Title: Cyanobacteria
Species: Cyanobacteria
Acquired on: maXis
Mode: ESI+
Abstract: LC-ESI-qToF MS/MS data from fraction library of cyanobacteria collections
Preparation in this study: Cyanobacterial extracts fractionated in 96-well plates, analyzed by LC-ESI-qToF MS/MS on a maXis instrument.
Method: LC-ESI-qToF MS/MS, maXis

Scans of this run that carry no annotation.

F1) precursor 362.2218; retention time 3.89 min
117.0316[30];162.1045[30];165.0562[26];167.0766[28];206.1276[70];207.0998[100];213.0078[26];221.1258[50];225.0493[31];232.0348[30];234.1854[60];235.1284[47];243.1553[28];247.1317[59];259.0978[34];277.1035[32];279.1180[74];291.1562[30];301.1419[29];319.1534[99];331.1895[58];331.3372[31]

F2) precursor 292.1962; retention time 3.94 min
105.0690[16];131.0841[21];133.0986[15];145.1005[28];147.0780[15];147.1171[14];151.1097[14];159.1175[14];165.1318[18];173.1312[31];175.1511[13];177.1272[15];199.1513[18];213.1243[22];217.1603[38];229.0691[13];245.1505[20];273.1871[24];274.1908[100];275.2002[49];276.2036[21];277.2216[16]

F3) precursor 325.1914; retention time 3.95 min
67.8964[6];139.0676[6];147.0779[8];149.0226[6];156.0948[6];159.1232[6];167.1085[6];181.1593[6];182.2341[7];185.1284[6];209.1333[6];213.1503[6];230.8300[7];235.1836[6];237.1503[9];245.0800[100];246.0819[25];247.0815[9];263.1740[6];285.2738[14];307.0498[8];323.1323[6]

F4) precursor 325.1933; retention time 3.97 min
80.9595[6];97.0659[7];109.1007[10];119.0883[7];132.0877[8];133.1053[7];145.0643[7];147.1115[6];163.1477[6];175.1148[6];180.1068[8];181.1552[8];231.1382[15];233.1670[7];243.1708[8];245.0779[100];246.0816[13];247.0854[10];281.1703[7];291.1936[7];307.0544[8];307.1901[27]

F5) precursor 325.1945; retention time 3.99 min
95.0450[7];119.0870[9];121.1029[11];123.1139[7];131.0922[8];133.1076[10];137.0982[16];157.1051[9];163.1858[7];172.1094[7];175.7923[7];181.1559[17];181.1929[9];212.2067[8];213.1792[7];228.0981[8];233.1535[7];245.0783[100];246.0807[30];263.0850[9];294.2819[7];307.1920[9]

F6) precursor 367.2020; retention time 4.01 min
135.0405[13];165.0503[16];169.0479[48];205.0837[10];207.0986[39];212.2012[22];221.1151[20];221.1501[9];222.1217[9];234.1213[10];234.1854[11];235.1373[14];247.1305[27];261.1469[21];263.2981[10];301.1443[10];319.1537[13];331.1890[49];332.1901[10];364.2473[82];365.1911[15];365.2471[100]

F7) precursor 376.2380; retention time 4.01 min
128.1104[49];155.0594[45];157.1008[52];212.2067[41];215.1540[49];225.0811[45];228.1041[42];231.1261[46];234.1848[85];248.1464[41];262.8752[44];273.0596[50];275.1422[51];288.1685[42];290.1281[53];300.0807[42];327.1946[52];328.1560[42];355.2698[41];356.2713[100];361.8096[43];374.2274[37]

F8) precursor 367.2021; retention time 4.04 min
165.0515[6];169.0467[64];205.0805[5];206.1262[7];207.0975[18];208.1012[5];212.2005[22];213.2052[6];219.1004[6];221.1141[7];234.1805[5];235.1295[5];247.1295[14];257.1554[5];301.1412[11];319.1516[13];331.1868[27];332.1889[7];354.2638[42];364.2462[100];365.1890[11];365.2497[58]

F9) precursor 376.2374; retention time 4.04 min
137.1354[43];143.1028[47];156.1020[49];157.1057[53];162.0664[40];174.1152[53];212.2008[44];213.0947[45];213.2042[77];223.0432[45];234.1840[100];239.0109[44];246.1218[41];271.0044[41];275.1387[47];288.1379[52];298.9198[41];303.2471[45];316.9788[46];355.2630[43];356.2650[70];374.7110[49]

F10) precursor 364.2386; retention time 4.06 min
129.0521[14];153.0520[18];165.0531[16];169.0471[100];205.0848[16];206.1234[22];207.0997[55];221.1142[14];222.1257[14];234.1255[13];234.1832[39];247.1286[22];257.1519[16];261.1477[19];277.1062[22];301.1383[19];301.1850[12];319.1524[18];331.1886[33];332.1947[15];333.1988[16];362.2216[34]

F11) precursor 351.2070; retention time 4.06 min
110.0925[30];121.1058[58];138.0904[32];145.0656[35];156.1007[100];174.1110[67];178.0824[38];207.0992[75];209.9858[29];215.1072[33];217.9775[28];230.8871[29];243.1210[32];244.1338[35];247.1284[28];264.1222[28];277.1928[29];287.1919[35];315.1908[28];331.1921[33];336.2532[58];349.1987[42]

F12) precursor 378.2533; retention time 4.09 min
121.0664[5];133.1006[6];152.0651[5];164.0998[5];167.0642[5];167.9440[7];168.8454[5];169.1067[7];205.0315[5];222.1345[5];234.1793[37];235.1833[6];239.0818[5];246.1812[5];250.2514[5];253.2008[6];255.0347[5];259.8119[7];287.1624[5];322.8241[6];375.2497[5];376.2451[100]

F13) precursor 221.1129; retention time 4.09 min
101.9517[7];110.9692[7];121.0336[8];134.9810[9];136.0444[6];143.9923[7];149.0234[100];150.0256[16];157.0958[7];177.0527[28];182.9707[8];192.0871[7];194.1311[6];197.9741[7];203.1406[6]

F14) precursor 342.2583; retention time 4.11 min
110.0194[5];128.1094[14];129.0531[13];141.0501[6];142.1245[15];156.1395[8];160.0962[6];160.1163[5];163.1480[6];183.0812[7];185.0362[6];200.1759[5];212.2004[100];212.2532[6];213.2031[16];245.0818[10];263.1310[8];281.1537[6];295.1502[5];307.0998[6];324.0234[7];340.2479[10]

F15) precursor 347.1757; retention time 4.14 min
129.0563[18];146.0393[19];151.0728[18];155.1065[16];157.1009[24];165.0805[21];187.0743[39];188.0709[16];196.9227[16];208.1096[20];209.1359[17];213.1560[20];221.1212[19];229.1221[19];262.1174[17];263.1281[16];290.3112[19];301.1403[100];301.1825[17];302.1436[32];303.1517[30];330.1716[31]

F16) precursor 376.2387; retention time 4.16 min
234.1830[100];235.1886[11];345.2068[8]

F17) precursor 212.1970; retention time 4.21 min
101.0037[17];112.1191[15];114.0921[35];124.0454[15];125.1011[15];128.1075[51];134.9440[17];135.0512[23];138.0998[14];141.0413[19];142.1234[100];153.0510[18];156.1382[76];158.0553[14];163.1495[15];175.0687[17];181.1563[16];182.9977[17];192.0900[17];201.0921[14];207.0830[15];210.0609[15]

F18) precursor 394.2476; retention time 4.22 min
105.0681[7];135.0782[8];161.0950[8];163.1477[8];165.1239[8];189.1114[8];195.1114[8];212.2041[8];233.1062[8];249.0879[7];259.0715[7];273.1320[8];315.1938[14];345.1682[8];347.3474[7];359.2360[8];367.2971[13];376.2497[11];377.2518[9];379.0621[8];380.9400[10];392.2318[100]

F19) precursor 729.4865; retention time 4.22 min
234.1828[23];376.2471[100];377.2491[28];378.2589[18];379.2628[6]

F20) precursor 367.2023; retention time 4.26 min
191.1067[8];195.1024[10];205.1208[8];206.1257[6];207.0997[100];208.1022[15];212.2044[7];221.1127[30];233.1172[6];237.0800[6];261.1134[5];275.1248[5];279.1245[8];293.1397[5];317.2023[9];318.2209[5];333.2020[43];334.2076[10];349.2000[7];364.2467[11];365.1803[5];365.2491[11]

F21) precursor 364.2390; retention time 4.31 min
151.0680[7];158.9636[5];166.0941[7];177.0932[6];193.0762[5];205.1212[14];207.0997[100];212.1982[7];220.1061[8];221.1151[20];223.0965[6];233.1148[10];234.1829[7];245.1207[5];261.1103[6];275.1259[6];279.1215[30];311.9252[6];317.2071[9];333.2041[39];334.2057[5];362.2377[8]

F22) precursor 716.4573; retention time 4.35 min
355.2094[6];363.2166[11];364.2462[5];374.2317[12];376.2473[100];377.2465[32];378.2445[7];379.1876[10];381.2215[13]

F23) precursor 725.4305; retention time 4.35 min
199.0285[6];199.1689[7];222.1197[6];223.0610[6];234.1807[8];235.1801[8];279.1212[8];283.0020[6];367.2095[56];367.2510[7];368.2111[23];376.2474[65];377.2457[17];378.2591[11];380.1943[11];380.7533[6];381.2249[100];382.2295[24];383.2346[16];385.1975[12];389.1813[11];551.2681[6]

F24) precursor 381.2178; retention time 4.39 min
234.1824[11];363.2130[16];364.2191[5];378.2618[100];379.1860[5];379.2645[85]

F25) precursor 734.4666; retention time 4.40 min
110.9817[10];234.1821[17];235.1984[8];272.8950[6];296.1184[8];323.1424[7];324.2524[7];341.1432[8];353.1766[6];363.2089[18];374.2323[14];376.2488[50];377.2478[27];378.2598[100];379.2608[17];379.3409[6];381.2247[98];392.2147[14];394.2568[10];395.2665[10];417.1469[6];438.9701[6]

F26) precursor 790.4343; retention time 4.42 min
226.0405[4];374.2268[8];376.2464[30];377.2544[10];378.2554[5];408.2367[7];437.1921[100];438.1954[21];439.2055[7];441.2206[7];453.1663[5];493.8103[5]

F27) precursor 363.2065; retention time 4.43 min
99.9858[80];115.0569[82];125.0449[71];133.0594[71];140.1422[75];159.1180[93];179.0665[71];189.1332[71];198.2291[73];206.1245[73];220.7692[75];234.1837[98];239.0665[89];247.1378[75];257.1497[75];285.1558[86];315.1602[77];316.9045[91];340.3792[100];343.3600[93];345.2103[75];354.2549[82]

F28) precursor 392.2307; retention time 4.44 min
127.1413[38];163.0689[45];166.0827[36];170.1566[44];179.1411[41];191.0694[100];192.0679[36];212.0908[42];217.0382[36];221.1005[40];232.1439[42];245.1209[42];246.1157[76];248.8021[39];275.9251[47];303.1364[44];324.2706[40];346.2412[52];364.2379[64];374.1836[38];376.2486[63];389.3534[54]

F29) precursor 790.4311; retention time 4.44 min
132.9882[8];226.0406[7];226.9512[6];234.1821[11];262.1915[6];374.2254[13];376.2469[42];377.2444[20];378.2580[18];379.2635[7];381.2352[8];396.2725[6];408.2398[8];421.0465[6];436.1642[7];437.1942[100];438.1951[40];439.2042[6];453.1694[10];540.1859[6];559.4692[8];766.0090[6]

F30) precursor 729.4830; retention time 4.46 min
133.0387[8];163.0359[7];214.0868[8];234.1850[21];240.0893[7];287.1187[9];302.1496[7];338.0442[7];374.2276[48];375.2376[11];376.2462[86];376.9685[8];377.2541[28];378.2613[100];379.2638[10];380.2597[6];393.2394[11];441.1457[8];504.1073[7];545.9698[7];633.1101[9];634.3928[8]
